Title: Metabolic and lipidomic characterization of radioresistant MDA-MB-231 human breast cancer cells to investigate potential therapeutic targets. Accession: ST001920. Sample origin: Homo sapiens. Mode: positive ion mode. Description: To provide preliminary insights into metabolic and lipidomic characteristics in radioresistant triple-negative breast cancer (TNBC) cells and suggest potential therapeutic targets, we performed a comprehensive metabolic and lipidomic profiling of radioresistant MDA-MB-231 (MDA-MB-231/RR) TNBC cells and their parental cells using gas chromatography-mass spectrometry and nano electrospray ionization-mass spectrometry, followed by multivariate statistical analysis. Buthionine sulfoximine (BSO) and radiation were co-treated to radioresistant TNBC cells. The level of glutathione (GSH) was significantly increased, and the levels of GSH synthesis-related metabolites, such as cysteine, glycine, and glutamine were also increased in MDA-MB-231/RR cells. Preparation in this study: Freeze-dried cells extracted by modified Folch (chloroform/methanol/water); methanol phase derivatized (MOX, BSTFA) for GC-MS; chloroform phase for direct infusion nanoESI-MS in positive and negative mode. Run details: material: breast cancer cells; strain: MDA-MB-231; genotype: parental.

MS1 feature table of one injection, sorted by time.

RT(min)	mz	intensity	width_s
0.34	521.9	1.5e4	1
0.34	1027.3	1.5e4	1
0.34	774.7	2.7e4	5
0.34	721.4	2.1e4	7
0.34	522.6	2.1e4	6
0.34	1071.0	1.9e4	3
0.34	523.4	1.7e4	2
0.34	1033.6	1.7e4	5
0.34	1056.8	1.6e4	2
0.34	1068.8	1.6e4	1
0.34	670.9	1.5e4	3
0.34	678.5	1.5e4	3
0.35	817.6	2.9e4	4
0.35	580.1	2.3e4	1
0.35	614.8	2.1e4	5
0.35	796.3	1.9e4	2
0.35	836.3	1.9e4	3
0.35	830.5	1.9e4	8
0.35	831.1	1.8e4	2
0.35	1014.9	1.8e4	2
0.35	896.5	1.6e4	10
0.35	1041.9	1.6e4	3
0.35	763.5	1.5e4	2
0.35	833.2	2.3e4	10
0.35	774.9	2.1e4	16
0.35	811.8	2.0e4	3
0.35	796.1	1.9e4	20
0.35	823.4	1.8e4	4
0.35	580.6	1.6e4	8
0.35	704.7	1.5e4	2
0.35	1054.0	1.5e4	2
0.35	630.9	1.5e4	8
0.35	706.6	3.1e4	5
0.35	985.7	2.8e4	9
0.35	611.7	2.5e4	10
0.35	1036.5	2.4e4	5
0.35	522.9	2.2e4	4
0.35	824.8	2.0e4	2
0.35	564.2	1.6e4	8
0.35	1040.2	1.6e4	4
0.35	848.4	1.5e4	3
0.35	809.6	2.1e4	5
0.35	835.2	2.1e4	9
0.35	632.9	2.0e4	9
0.35	735.5	1.9e4	9
0.35	1042.6	1.8e4	15
0.35	706.7	1.8e4	1
0.35	835.5	1.7e4	6
0.35	1108.9	1.7e4	1
0.35	1039.7	1.6e4	3
0.35	684.0	1.6e4	4
0.35	686.1	1.5e4	2
0.35	627.0	3.0e4	8
0.35	1035.7	2.8e4	6
0.35	719.5	2.3e4	3
0.35	895.5	2.3e4	2
0.35	842.7	2.2e4	4
0.35	576.4	2.2e4	7
0.35	615.1	2.0e4	4
0.35	763.2	1.9e4	3
0.35	763.0	1.8e4	4
0.35	730.6	1.7e4	5
0.35	1025.8	1.5e4	1
0.35	1007.3	1.5e4	2
0.36	826.6	2.0e4	3
0.36	826.1	1.9e4	6
0.36	807.5	1.7e4	2
0.36	630.7	1.5e4	5
0.36	808.5	2.8e4	7
0.36	832.9	2.3e4	15
0.36	811.5	2.3e4	2
0.36	612.8	2.1e4	10
0.36	754.4	1.8e4	5
0.36	777.4	1.7e4	5
0.36	1127.4	1.6e4	1
0.36	616.4	1.6e4	5
0.36	944.3	1.5e4	2
0.36	592.5	3.1e4	8
0.36	579.1	2.9e4	5
0.36	789.7	2.8e4	3
0.36	759.8	2.7e4	1
0.36	640.9	2.1e4	2
0.36	1038.1	1.9e4	12
0.36	776.9	1.8e4	1
0.36	631.3	1.6e4	4
0.36	639.9	1.5e4	7
0.36	1170.1	1.5e4	2
0.36	612.1	2.3e4	7
0.36	704.4	2.2e4	6
0.36	706.8	2.0e4	2
0.36	680.1	1.7e4	7
0.36	1037.9	1.5e4	8
0.36	578.2	2.9e4	9
0.36	834.6	2.1e4	10
0.36	986.0	2.0e4	1
0.36	833.2	1.8e4	4
0.36	1019.8	1.6e4	2
0.37	768.5	2.6e4	5
0.37	623.2	2.3e4	8
0.37	504.5	1.9e4	4
0.37	831.9	1.9e4	6
0.37	623.5	1.9e4	10
0.37	1169.3	1.8e4	8
0.37	795.4	1.6e4	5
0.37	508.9	1.5e4	1
0.37	680.7	1.5e4	2
0.37	563.2	3.0e4	6
0.37	718.5	2.4e4	6
0.37	707.5	2.0e4	1
0.37	791.2	1.9e4	1
0.37	821.5	1.8e4	2
0.37	1039.2	1.6e4	17
0.37	1042.3	1.5e4	6
0.37	586.3	1.5e4	5
0.37	843.9	1.5e4	2
0.37	1072.4	2.1e4	8
0.37	596.7	1.6e4	6
0.37	807.2	1.5e4	2
0.37	624.2	1.5e4	3
0.37	578.3	3.1e4	4
0.37	626.6	2.0e4	4
0.37	792.3	2.0e4	8
0.37	832.2	1.9e4	7
0.37	794.5	1.9e4	7
0.37	792.1	1.8e4	2
0.37	822.2	1.6e4	2
0.37	735.6	1.6e4	8
0.37	585.0	2.7e4	8
0.37	757.9	2.4e4	3
0.37	768.2	1.7e4	3
0.38	796.5	2.2e4	8
0.38	1130.2	2.0e4	2
0.38	1035.1	2.0e4	2
0.38	770.6	1.6e4	3
0.38	575.5	1.6e4	2
0.38	641.7	1.6e4	3
0.38	823.4	1.6e4	2
0.38	1088.4	1.5e4	2
0.38	1087.0	2.4e4	3
0.38	772.6	1.8e4	7
0.38	598.7	1.5e4	10
0.38	575.9	2.3e4	4
0.38	608.1	2.3e4	5
0.38	504.6	1.9e4	4
0.38	1055.6	1.8e4	8
0.38	703.1	1.6e4	6
0.38	734.0	1.8e4	2
0.38	642.1	1.6e4	6
0.38	684.0	1.6e4	5
0.38	1057.0	1.6e4	1
0.38	1026.8	1.5e4	1
0.38	1071.1	1.5e4	2
0.39	718.4	2.4e4	7
0.39	705.0	1.8e4	5
0.39	1045.0	1.6e4	3
0.39	594.8	3.1e4	1
0.39	820.9	2.0e4	2
0.39	703.5	2.0e4	9
0.39	579.6	2.0e4	10
0.39	633.1	1.5e4	4
0.39	576.5	2.8e4	15
0.39	641.3	2.2e4	10
0.39	579.8	1.7e4	2
0.39	841.0	1.6e4	5
0.39	780.4	1.6e4	10
0.39	1054.6	1.6e4	3
0.39	1059.4	1.5e4	2
0.39	748.5	2.5e4	2
0.39	895.8	2.4e4	10
0.39	508.6	2.3e4	4
0.39	986.3	2.2e4	5
0.39	943.7	2.2e4	4
0.39	810.8	2.0e4	5
0.39	769.5	1.9e4	8
0.39	1169.3	1.8e4	4
0.39	1043.7	1.6e4	1
0.39	1027.9	1.6e4	1
0.39	791.3	1.6e4	3
0.39	585.4	1.5e4	2
0.40	762.8	2.2e4	1
0.40	590.5	1.9e4	5
0.40	1072.0	1.8e4	1
0.40	591.3	1.8e4	5
0.40	537.2	1.7e4	5
0.40	793.2	1.6e4	2
0.40	576.7	2.8e4	3
0.40	592.1	2.4e4	7
0.40	776.5	1.9e4	6
0.40	642.8	1.6e4	1
0.40	797.1	1.9e4	3
0.40	704.6	1.8e4	2
0.40	623.8	1.6e4	6
0.40	1070.2	1.6e4	2
0.40	600.7	1.8e4	3
0.40	1168.5	1.7e4	4
0.40	798.6	2.5e4	10
0.40	626.6	2.0e4	2
0.40	792.6	1.8e4	2
0.40	1054.1	1.6e4	4
0.41	814.6	2.3e4	1
